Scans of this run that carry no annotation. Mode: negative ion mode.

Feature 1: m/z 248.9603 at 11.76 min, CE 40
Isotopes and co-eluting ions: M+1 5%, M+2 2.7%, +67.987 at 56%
64.9466 51
112.9857 999
163.0341 54

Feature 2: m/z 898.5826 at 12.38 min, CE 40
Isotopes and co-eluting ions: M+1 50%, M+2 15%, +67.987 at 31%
112.9857 999
302.9887 36

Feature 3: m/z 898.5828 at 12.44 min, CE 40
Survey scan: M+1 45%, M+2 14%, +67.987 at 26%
112.9857 999
302.9942 22

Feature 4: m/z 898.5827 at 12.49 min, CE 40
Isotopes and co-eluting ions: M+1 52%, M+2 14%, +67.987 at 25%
112.9857 999
302.9898 37

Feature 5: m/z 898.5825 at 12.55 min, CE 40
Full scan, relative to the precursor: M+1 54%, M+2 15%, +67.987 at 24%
112.9858 999
302.9827 40

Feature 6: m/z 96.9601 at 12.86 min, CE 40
78.9590 50
79.9574 60
96.9601 999

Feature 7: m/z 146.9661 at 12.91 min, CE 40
52.3926 23
61.9883 999
67.1818 23
73.7735 28
85.6577 24
87.0089 28
102.4729 24
108.2706 31
112.5138 22
128.5342 25

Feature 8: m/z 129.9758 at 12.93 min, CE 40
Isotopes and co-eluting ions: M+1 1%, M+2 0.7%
61.9883 999
68.9931 35
83.9336 39
85.8915 41
94.0429 42
100.0135 36

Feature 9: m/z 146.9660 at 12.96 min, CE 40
61.9883 999

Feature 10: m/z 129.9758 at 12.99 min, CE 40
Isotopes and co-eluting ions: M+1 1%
58.2341 46
61.9883 999
69.3002 46
87.8735 46
101.2263 52
120.2736 48

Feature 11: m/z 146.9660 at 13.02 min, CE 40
61.9883 999
67.8243 20
73.0356 21
138.2810 21

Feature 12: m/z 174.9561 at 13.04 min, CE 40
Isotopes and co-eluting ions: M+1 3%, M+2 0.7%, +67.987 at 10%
54.9311 40
63.9167 39
118.9663 558
130.1360 36
146.9613 999
174.9563 41

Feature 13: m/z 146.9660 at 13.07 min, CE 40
50.5487 21
61.9883 999
87.0089 26
89.2900 21
128.9444 21
133.5585 21

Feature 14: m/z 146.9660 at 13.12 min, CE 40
59.1253 26
61.9883 999
65.8632 24
67.6632 28
71.0975 29
82.5230 29
104.1977 29
115.9003 26

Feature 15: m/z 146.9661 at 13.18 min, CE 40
57.9254 27
60.0000 27
61.9883 999
73.9537 27
89.9162 32
97.0956 28
126.9400 28

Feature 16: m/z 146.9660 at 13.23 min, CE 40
53.9626 36
61.9883 999
67.9539 40
90.9712 38

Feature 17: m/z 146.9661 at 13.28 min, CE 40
55.9343 39
57.7748 34
58.1674 32
58.8623 38
61.9883 999
62.7785 35
64.3378 36
71.6174 32
81.7618 34
110.5737 33
114.3772 43
114.8547 33

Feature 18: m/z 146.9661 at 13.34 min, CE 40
52.7102 35
53.8292 38
57.6471 44
61.9883 999
63.9215 45
120.0670 43
127.2717 46

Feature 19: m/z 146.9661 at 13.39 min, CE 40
61.9883 999
67.0738 43
73.0615 45
80.0244 41
107.8845 48

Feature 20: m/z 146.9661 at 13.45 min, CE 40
52.7179 44
57.1916 49
61.9883 999
63.6149 50
69.9514 42
75.5900 46
88.4184 46
120.7604 58
124.7406 47

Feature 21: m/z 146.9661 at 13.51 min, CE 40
56.9205 43
61.9883 999
67.0414 38
81.9189 48

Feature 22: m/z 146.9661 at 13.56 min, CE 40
61.9883 999
118.9662 66
132.8432 49
139.9298 52

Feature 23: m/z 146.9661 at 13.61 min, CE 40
51.1408 40
56.4593 51
56.4610 41
58.7537 45
61.9883 999
62.3220 41
66.6943 43
67.1244 51
67.4114 39
73.8070 61
92.5872 46
93.7088 42
102.2573 40
102.8167 42
126.1646 49
133.7706 43

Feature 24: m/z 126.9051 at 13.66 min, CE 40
51.9741 23
56.9024 21
64.0818 25
77.0740 25
96.1051 27
99.9941 24
103.1268 24
126.9051 999

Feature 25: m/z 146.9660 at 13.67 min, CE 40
50.1529 47
58.1004 45
61.9883 999
64.8391 51
69.5448 45
77.6867 39
79.2635 39
96.2479 58
105.0215 49
118.9658 54

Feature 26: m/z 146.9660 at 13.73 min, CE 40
58.9751 55
61.9883 999
69.8918 50
118.9663 87

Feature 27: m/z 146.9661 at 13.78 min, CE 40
58.0377 38
59.2979 37
61.9883 999
74.0876 39
83.3899 35
101.8424 44
104.8054 45

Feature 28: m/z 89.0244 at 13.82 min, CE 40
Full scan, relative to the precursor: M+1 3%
89.0244 999

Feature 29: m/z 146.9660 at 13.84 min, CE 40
61.9883 999
68.9691 52
97.9287 43
99.9518 44
110.0096 44
120.1626 45

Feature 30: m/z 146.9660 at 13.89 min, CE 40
53.0356 32
61.9883 999
78.1060 43
90.1181 47
116.8930 36
118.9663 66

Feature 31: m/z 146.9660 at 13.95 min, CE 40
56.0416 35
61.9883 999
76.0135 41
100.8985 40
118.9665 47
120.1582 44

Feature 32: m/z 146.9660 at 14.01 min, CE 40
51.5110 39
58.4398 42
61.9883 999
63.8713 43
67.1452 38
107.9282 40
111.4682 39

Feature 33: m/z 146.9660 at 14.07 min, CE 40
50.9104 36
61.9883 999
67.0050 40
103.0509 45
117.0559 37
118.9663 39
123.9430 33
141.0638 35

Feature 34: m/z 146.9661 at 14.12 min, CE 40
56.4914 39
61.8583 38
61.9883 999
82.3437 33
93.8091 37
125.2520 42

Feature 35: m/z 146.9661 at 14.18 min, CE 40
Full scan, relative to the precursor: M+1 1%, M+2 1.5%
53.4885 37
61.9882 999
66.2429 34
68.3347 33
72.6267 39
83.5847 35
85.3563 45
108.8268 34
118.9664 64
133.5467 37

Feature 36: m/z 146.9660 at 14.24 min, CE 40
51.4614 38
51.8229 38
58.3135 35
59.9477 36
61.9883 999
64.4931 37
88.3813 40
92.3581 40
100.5767 36
101.2389 37
118.9661 110

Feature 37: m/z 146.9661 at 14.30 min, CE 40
61.9883 999
78.9853 48
83.8890 36
118.9665 53

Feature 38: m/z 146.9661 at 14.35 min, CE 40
61.9883 999
109.0269 36
118.9663 40
125.9807 39
137.0833 38

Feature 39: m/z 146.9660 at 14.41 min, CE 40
54.4155 35
58.2994 39
61.9883 999
62.0447 36
62.3730 37
64.6242 35
65.3371 36
65.7025 38
92.6882 39

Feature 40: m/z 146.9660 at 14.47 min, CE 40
61.9883 999
62.9387 38
81.0438 45
118.9662 53

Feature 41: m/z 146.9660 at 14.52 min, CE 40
56.5359 38
61.9883 999
65.1871 41
69.5763 54
93.8827 42
95.1551 40
101.2270 42
110.6300 45

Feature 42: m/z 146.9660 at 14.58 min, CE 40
61.9883 999
76.9609 39
98.0400 41
118.9662 50

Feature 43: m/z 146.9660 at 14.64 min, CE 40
61.9883 999
91.0805 35
92.9427 46
128.9609 39

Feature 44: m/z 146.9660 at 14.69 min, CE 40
61.9883 999
73.1024 36
111.9155 37
118.9664 42

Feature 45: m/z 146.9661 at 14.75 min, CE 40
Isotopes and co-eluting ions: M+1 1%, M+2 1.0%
61.9883 999
67.9434 48
108.8676 39
118.9667 51

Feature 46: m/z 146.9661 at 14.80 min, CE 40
55.0448 37
61.9883 999
75.0657 32
115.1064 35

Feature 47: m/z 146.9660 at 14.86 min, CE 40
52.3501 42
61.9883 999
63.6436 43
63.7052 50
71.7565 40
85.3432 45
88.5945 42
96.8818 44
99.8847 56
126.4936 46
137.2719 46

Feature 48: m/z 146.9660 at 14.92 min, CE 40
51.2767 34
54.5630 44
55.6594 43
56.1750 32
57.7232 33
61.9883 999
70.1108 37
83.1593 33
118.9665 71

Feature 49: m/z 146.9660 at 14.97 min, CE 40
52.8045 34
59.7031 41
61.9883 999
118.9665 37

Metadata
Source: Mus musculus
Instrument: Thermo Q Exactive HF hybrid Orbitrap
Method: negative mode, BEH C18
Time: 2 days
Material: brown adipose tissue
Treatment: room temperature control 23 C
Genotype: wild type
Study: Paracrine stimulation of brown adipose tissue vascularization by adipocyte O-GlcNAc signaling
